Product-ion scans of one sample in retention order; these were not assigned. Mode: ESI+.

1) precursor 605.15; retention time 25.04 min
• 278.52=41
• 369.50=182
• 425.52=271
• 436.81=50
• 482.84=49
• 492.93=527
• 549.02=1000
• 594.92=250
• 605.10=100

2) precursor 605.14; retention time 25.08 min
• 362.82=51
• 369.45=94
• 409.86=65
• 425.54=294
• 492.99=420
• 549.02=1000
• 594.92=185
• 605.15=83

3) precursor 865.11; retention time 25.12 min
• 316.80=40
• 334.52=132
• 348.50=42
• 351.66=44
• 352.45=139
• 366.23=161
• 380.28=121
• 474.93=799
• 487.45=49
• 488.96=63
• 491.14=182
• 492.22=401
• 504.53=96
• 505.27=112
• 506.25=1000
• 865.04=863

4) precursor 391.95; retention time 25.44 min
• 112.49=70
• 148.87=820
• 166.00=45
• 166.69=443
• 180.77=79
• 259.72=75
• 260.39=416
• 277.97=64
• 278.64=1000

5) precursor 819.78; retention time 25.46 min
• 300.34=583
• 432.52=463
• 512.10=519
• 624.08=776
• 630.40=908
• 654.97=302
• 700.66=470
• 703.70=208
• 754.46=295
• 756.55=1000
• 812.36=77

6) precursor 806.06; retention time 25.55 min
• 412.35=130
• 413.00=78
• 413.94=1000
• 414.86=480
• 415.92=136
• 507.36=97
• 511.69=350
• 592.25=61
• 694.09=42
• 759.17=329
• 759.85=131
• 774.11=261
• 787.93=142

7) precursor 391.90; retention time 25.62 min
• 112.58=77
• 148.84=1000
• 166.65=416
• 260.30=482
• 277.87=84
• 278.66=963

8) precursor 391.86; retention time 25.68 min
• 148.88=814
• 162.91=41
• 166.65=428
• 260.40=397
• 278.63=1000

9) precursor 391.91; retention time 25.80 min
• 112.42=46
• 148.86=948
• 166.67=414
• 259.62=133
• 260.50=326
• 278.60=1000

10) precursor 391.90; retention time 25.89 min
• 112.58=48
• 148.89=818
• 162.98=48
• 166.63=429
• 260.31=486
• 278.57=1000

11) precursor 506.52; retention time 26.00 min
• 182.85=214
• 207.82=285
• 217.49=408
• 249.06=266
• 320.63=607
• 333.98=154
• 341.27=209
• 368.24=202
• 376.47=307
• 384.48=357
• 390.11=408
• 390.86=1000
• 393.39=589
• 394.83=370
• 399.82=230
• 406.02=260
• 418.35=241
• 427.39=323
• 440.21=274
• 453.22=146
• 458.83=214
• 473.88=522
• 476.61=399
• 478.97=178
• 487.89=594
• 489.95=669
• 492.20=880
• 506.63=964

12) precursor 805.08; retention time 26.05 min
• 413.06=1000
• 413.97=889
• 467.14=50
• 511.60=110
• 528.40=111
• 736.35=52
• 757.60=45

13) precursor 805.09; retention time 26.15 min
• 412.92=904
• 413.99=1000
• 625.40=132
• 758.78=46
• 769.07=49
• 805.28=41

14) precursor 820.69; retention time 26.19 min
• 362.25=226
• 506.01=141
• 508.72=112
• 593.47=783
• 625.53=686
• 632.27=275
• 638.91=379
• 643.09=219
• 662.46=235
• 718.21=648
• 732.13=123
• 757.13=85
• 763.87=107
• 770.54=132
• 782.15=105
• 783.87=119
• 788.82=173
• 790.66=392
• 820.43=1000

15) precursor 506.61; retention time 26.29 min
• 155.09=129
• 171.38=329
• 199.80=107
• 215.37=98
• 280.84=94
• 281.50=121
• 330.52=187
• 333.11=157
• 351.02=281
• 370.48=143
• 381.90=675
• 382.74=449
• 400.07=247
• 411.36=1000
• 412.02=174
• 418.65=455
• 420.15=232
• 425.05=533
• 433.57=329
• 438.48=465
• 441.44=126
• 446.51=259
• 450.67=342
• 460.97=319
• 470.72=357
• 473.49=169
• 475.25=404
• 490.17=261

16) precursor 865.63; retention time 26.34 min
• 316.85=45
• 334.50=189
• 352.39=68
• 362.76=69
• 366.28=46
• 474.89=1000
• 475.99=43
• 487.34=60
• 489.70=48
• 490.60=55
• 491.37=78
• 492.22=328
• 493.24=70
• 504.69=64
• 505.72=268
• 506.41=790
• 507.32=86
• 707.22=41
• 865.96=48

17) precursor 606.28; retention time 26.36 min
• 425.85=128
• 493.31=236
• 549.44=1000
• 550.30=55
• 594.98=54
• 606.24=61

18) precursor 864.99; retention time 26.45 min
• 316.78=59
• 334.55=243
• 348.51=48
• 352.44=118
• 366.26=79
• 380.17=104
• 474.88=1000
• 484.42=48
• 489.47=55
• 490.36=56
• 491.32=183
• 492.07=524
• 503.15=48
• 505.00=72
• 505.81=461
• 506.44=853
• 865.11=658

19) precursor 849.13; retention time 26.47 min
• 364.34=167
• 378.77=339
• 458.76=518
• 474.84=208
• 475.82=292
• 476.52=119
• 490.28=1000
• 491.05=65
• 571.01=158
• 690.98=88
• 768.63=52
• 849.38=130

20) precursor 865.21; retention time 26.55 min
• 316.81=56
• 334.76=77
• 348.70=35
• 351.97=95
• 352.72=33
• 362.74=31
• 366.37=36
• 380.21=52
• 474.90=729
• 490.81=31
• 491.46=171
• 492.20=300
• 504.18=67
• 505.46=266
• 506.31=688
• 865.07=1000

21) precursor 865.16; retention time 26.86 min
• 308.59=42
• 316.48=52
• 334.58=172
• 348.86=47
• 351.36=78
• 352.38=142
• 362.82=46
• 366.19=157
• 380.00=72
• 380.65=64
• 394.40=64
• 474.87=813
• 485.30=43
• 486.33=89
• 488.00=45
• 490.05=67
• 490.96=85
• 492.02=474
• 492.64=79
• 501.10=46
• 502.72=62
• 505.09=100
• 505.70=276
• 506.34=1000
• 506.96=42
• 669.32=58
• 865.22=864

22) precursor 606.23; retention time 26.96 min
• 369.65=65
• 418.44=47
• 425.66=109
• 426.61=47
• 493.10=347
• 493.81=120
• 549.15=1000
• 549.79=798
• 595.04=71
• 596.12=49
• 606.26=96

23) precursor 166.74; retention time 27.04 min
• 119.75=184
• 134.59=66
• 148.81=1000
• 166.75=84

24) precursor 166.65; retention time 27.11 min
• 104.72=55
• 119.89=162
• 134.51=71
• 148.79=1000
• 151.91=118
• 166.87=74

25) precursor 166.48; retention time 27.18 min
• 118.90=65
• 119.94=115
• 130.90=47
• 132.62=44
• 133.66=72
• 134.60=99
• 148.78=1000
• 152.36=67
• 162.68=78
• 166.62=80

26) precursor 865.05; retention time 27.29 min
• 316.66=72
• 334.50=129
• 348.62=116
• 351.70=97
• 394.01=75
• 474.89=1000
• 490.50=60
• 491.44=189
• 492.20=488
• 505.23=191
• 506.18=828
• 685.06=83
• 860.96=45
• 865.10=763

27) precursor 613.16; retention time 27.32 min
• 265.48=545
• 312.44=740
• 324.66=867
• 356.04=260
• 357.78=160
• 376.40=760
• 389.41=466
• 416.85=1000
• 417.55=400
• 420.02=96
• 432.95=983
• 454.53=365
• 472.12=517
• 556.72=732
• 566.76=255
• 572.94=246
• 579.41=68
• 595.45=687
• 613.10=79

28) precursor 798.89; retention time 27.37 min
• 438.76=971
• 519.13=1000
• 641.33=676
• 665.72=179
• 717.46=806
• 721.95=588
• 768.29=937
• 781.19=525

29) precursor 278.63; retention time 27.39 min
• 148.90=361
• 166.62=1000

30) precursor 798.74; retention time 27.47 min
• 426.75=390
• 465.05=341
• 548.18=552
• 611.63=242
• 618.50=1000
• 686.96=389
• 740.92=223
• 771.48=383
• 783.59=127
• 798.70=693

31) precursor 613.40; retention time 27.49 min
• 321.37=173
• 350.47=296
• 354.85=291
• 361.80=292
• 369.25=825
• 387.27=411
• 418.20=1000
• 454.82=163
• 462.76=836
• 466.78=292
• 470.60=333
• 472.91=428
• 487.44=218
• 493.34=771
• 498.90=72
• 553.05=399
• 575.02=584
• 575.85=471
• 581.70=448

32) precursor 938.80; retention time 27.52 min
• 304.83=109
• 414.22=117
• 440.63=163
• 467.16=117
• 547.07=130
• 548.02=113
• 550.73=130
• 564.73=101
• 589.89=201
• 592.65=86
• 646.24=98
• 651.74=131
• 673.21=209
• 693.24=118
• 742.77=113
• 757.28=101
• 786.20=90
• 795.71=154
• 818.16=117
• 849.88=135
• 875.02=143
• 883.89=161
• 888.27=128
• 902.34=284
• 915.88=84
• 920.19=133
• 937.11=1000
• 939.06=323

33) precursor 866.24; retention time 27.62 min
• 334.65=117
• 352.32=102
• 474.94=725
• 475.93=284
• 481.38=45
• 487.95=89
• 488.98=53
• 490.05=58
• 491.74=176
• 492.51=103
• 493.38=136
• 505.52=61
• 506.40=1000
• 507.45=214
• 691.21=62
• 864.22=78
• 866.24=940

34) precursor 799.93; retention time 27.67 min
• 612.28=735
• 670.84=92
• 678.04=619
• 740.90=202
• 757.01=418
• 764.03=182
• 787.32=299
• 789.82=528
• 791.42=1000
• 799.55=458

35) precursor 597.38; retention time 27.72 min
• 186.45=139
• 242.42=73
• 249.65=147
• 298.56=240
• 305.56=329
• 306.17=54
• 354.51=283
• 361.58=330
• 362.20=76
• 372.23=61
• 385.85=66
• 386.64=59
• 401.77=80
• 409.32=54
• 410.41=225
• 417.54=551
• 448.64=77
• 463.15=56
• 466.79=265
• 480.42=78
• 484.05=53
• 485.17=456
• 497.98=171
• 499.43=74
• 541.26=1000
• 578.84=304
• 579.97=87
• 595.87=46

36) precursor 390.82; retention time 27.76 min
• 112.44=47
• 148.88=1000
• 162.94=56
• 166.67=565
• 180.59=44
• 260.03=117
• 260.64=91
• 278.63=821

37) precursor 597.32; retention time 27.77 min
• 193.81=144
• 242.51=198
• 249.46=175
• 298.04=98
• 305.66=453
• 354.53=507
• 361.56=646
• 362.18=137
• 385.69=71
• 386.40=94
• 410.56=123
• 417.48=603
• 418.17=349
• 466.52=178
• 467.55=89
• 480.51=107
• 481.94=68
• 483.22=68
• 484.29=74
• 485.05=552
• 498.29=238
• 499.34=70
• 541.00=1000
• 541.64=349
• 578.88=458
• 579.82=144
• 595.55=92
• 597.26=83

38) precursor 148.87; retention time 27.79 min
• 58.75=24
• 102.56=69
• 104.72=31
• 115.89=123
• 116.57=593
• 133.51=45
• 134.41=210
• 148.81=1000

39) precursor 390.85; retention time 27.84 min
• 148.87=1000
• 162.79=51
• 166.63=483
• 180.54=50
• 260.39=198
• 278.62=966

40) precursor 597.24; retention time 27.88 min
• 186.44=71
• 193.61=46
• 242.50=134
• 249.64=282
• 298.32=247
• 305.67=309
• 353.71=56
• 354.57=375
• 361.65=651
• 368.08=50
• 372.18=50
• 386.47=46
• 401.81=50
• 410.71=124
• 417.73=610
• 466.74=298
• 480.64=73
• 484.01=61
• 485.06=313
• 497.95=95
• 498.57=189
• 511.65=41
• 541.19=1000
• 578.95=484
• 579.83=75
• 595.59=94

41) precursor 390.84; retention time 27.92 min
• 112.54=44
• 148.86=1000
• 162.85=42
• 166.62=527
• 260.30=149
• 278.65=673

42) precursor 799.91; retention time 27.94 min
• 563.94=387
• 602.38=169
• 612.92=168
• 640.61=530
• 686.44=399
• 746.43=473
• 770.17=123
• 779.40=234
• 800.24=1000

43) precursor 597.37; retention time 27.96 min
• 186.38=47
• 242.47=80
• 249.55=104
• 298.45=100
• 299.12=127
• 305.55=301
• 306.16=77
• 353.68=54
• 354.69=111
• 361.68=549
• 372.10=42
• 386.26=108
• 390.72=44
• 410.25=145
• 417.76=540
• 428.97=58
• 454.64=46
• 466.93=230
• 467.89=42
• 480.67=60
• 483.55=49
• 484.93=407
• 497.88=171
• 498.73=86
• 541.13=1000
• 578.91=258
• 579.97=67

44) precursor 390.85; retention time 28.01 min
• 148.85=1000
• 166.66=605
• 180.53=53
• 259.57=61
• 260.47=215
• 277.95=53
• 278.66=958

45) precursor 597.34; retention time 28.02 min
• 186.48=87
• 242.41=53
• 249.57=158
• 298.44=215
• 305.65=514
• 354.55=389
• 361.50=327
• 362.16=148
• 372.31=97
• 386.36=88
• 410.41=97
• 417.75=472
• 440.56=59
• 462.57=49
• 466.78=226
• 467.87=116
• 480.22=68
• 480.91=52
• 482.23=72
• 484.07=65
• 485.13=290
• 498.30=239
• 541.21=1000
• 578.80=287
• 579.90=80
• 593.52=57
• 595.04=57
• 597.16=83

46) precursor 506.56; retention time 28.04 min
• 197.70=179
• 238.60=190
• 276.44=154
• 281.53=155
• 282.74=466
• 301.04=415
• 305.24=418
• 316.12=160
• 323.95=186
• 343.27=294
• 351.19=369
• 351.82=217
• 355.87=210
• 366.59=893
• 368.62=349
• 370.21=667
• 376.12=413
• 377.84=375
• 378.88=245
• 381.21=481
• 382.42=267
• 391.20=166
• 393.66=1000
• 396.81=342
• 419.94=146
• 426.54=139
• 457.35=878
• 506.19=668

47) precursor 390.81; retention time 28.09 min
• 148.86=1000
• 166.63=484
• 260.31=184
• 278.03=67
• 278.67=637

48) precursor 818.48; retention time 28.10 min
• 385.07=113
• 455.67=321
• 518.20=872
• 549.84=196
• 552.32=525
• 575.36=89
• 605.27=179
• 623.82=100
• 639.09=47
• 680.11=277
• 702.12=163
• 717.81=232
• 725.28=164
• 772.52=317
• 788.23=100
• 800.06=1000
• 800.76=179
• 801.37=44
• 818.31=733

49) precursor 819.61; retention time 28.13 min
• 469.18=39
• 502.95=88
• 561.86=154
• 644.60=106
• 662.22=84
• 673.88=145
• 720.70=79
• 730.83=337
• 745.40=20
• 773.56=215
• 795.19=152
• 818.07=104
• 819.55=1000

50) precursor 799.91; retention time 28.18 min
• 426.94=145
• 604.23=1000
• 742.35=896
• 781.37=974
• 800.11=817

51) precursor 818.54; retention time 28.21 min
• 488.51=289
• 491.12=290
• 509.00=120
• 622.08=207
• 674.12=168
• 692.27=209
• 774.32=221
• 793.01=59
• 798.83=536
• 799.97=183
• 818.26=1000

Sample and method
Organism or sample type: Pseudomonas aeruginosa
MS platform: LCQ Advantage
Strain: PA14
Treatment: taurolithocholic acid (TLCA)
Study: Biofilm inhibitor taurolithocholic acid alters colony morphology, specialized metabolism, and virulence of Pseudomonas aeruginosa
Keywords: Bile acids, biofilms, taurolithocholic acid
MassIVE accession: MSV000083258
